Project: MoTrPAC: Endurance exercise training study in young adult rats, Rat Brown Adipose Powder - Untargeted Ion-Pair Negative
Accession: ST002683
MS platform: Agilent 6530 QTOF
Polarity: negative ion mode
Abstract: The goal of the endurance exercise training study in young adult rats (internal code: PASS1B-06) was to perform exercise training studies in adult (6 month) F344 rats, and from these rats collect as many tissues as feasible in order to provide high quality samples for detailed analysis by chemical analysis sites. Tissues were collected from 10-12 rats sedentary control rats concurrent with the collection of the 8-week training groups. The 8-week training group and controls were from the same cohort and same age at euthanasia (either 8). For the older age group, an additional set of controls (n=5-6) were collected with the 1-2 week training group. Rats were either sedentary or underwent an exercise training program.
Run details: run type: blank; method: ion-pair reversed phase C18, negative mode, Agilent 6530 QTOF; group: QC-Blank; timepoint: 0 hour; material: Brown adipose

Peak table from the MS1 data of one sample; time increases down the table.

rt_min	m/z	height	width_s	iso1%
1.42	455.040	4.2e3	9	-
1.42	115.921	4.0e3	8	-
1.42	341.152	4.0e3	5	-
1.42	367.098	3.8e3	8	-
1.42	237.029	2.9e3	8	-
1.42	479.055	2.7e3	11	-
1.42	545.050	2.3e3	9	-
1.42	206.066	2.3e3	5	-
1.42	601.073	2.1e3	12	-
1.42	587.160	2.0e3	7	-
1.42	599.115	1.8e3	8	-
1.42	681.118	1.7e3	4	-
1.42	278.074	1.7e3	10	-
1.42	581.143	1.7e3	5	-
1.42	547.146	1.6e3	4	-
1.42	605.133	1.6e3	5	-
1.42	346.296	1.5e3	19	-
1.42	397.053	1.5e3	8	-
1.44	519.070	3.9e3	11	-
1.44	485.071	3.8e3	10	-
1.44	543.059	3.8e3	11	-
1.44	621.036	3.0e3	8	-
1.44	441.129	3.0e3	6	-
1.44	368.153	2.8e3	8	-
1.44	643.060	2.8e3	11	-
1.44	567.074	2.7e3	10	-
1.44	161.914	2.6e3	10	-
1.44	497.025	2.6e3	10	-
1.44	655.014	1.9e3	12	-
1.44	701.048	1.9e3	10	-
1.44	607.092	1.8e3	10	-
1.44	683.078	1.8e3	5	-
1.44	625.060	1.7e3	11	-
1.44	491.002	1.6e3	10	-
1.44	585.037	1.5e3	8	-
1.44	499.142	1.5e3	4	-
1.45	619.046	3.9e3	12	-
1.45	561.058	3.6e3	12	-
1.45	579.025	2.6e3	13	-
1.45	640.975	2.3e3	5	-
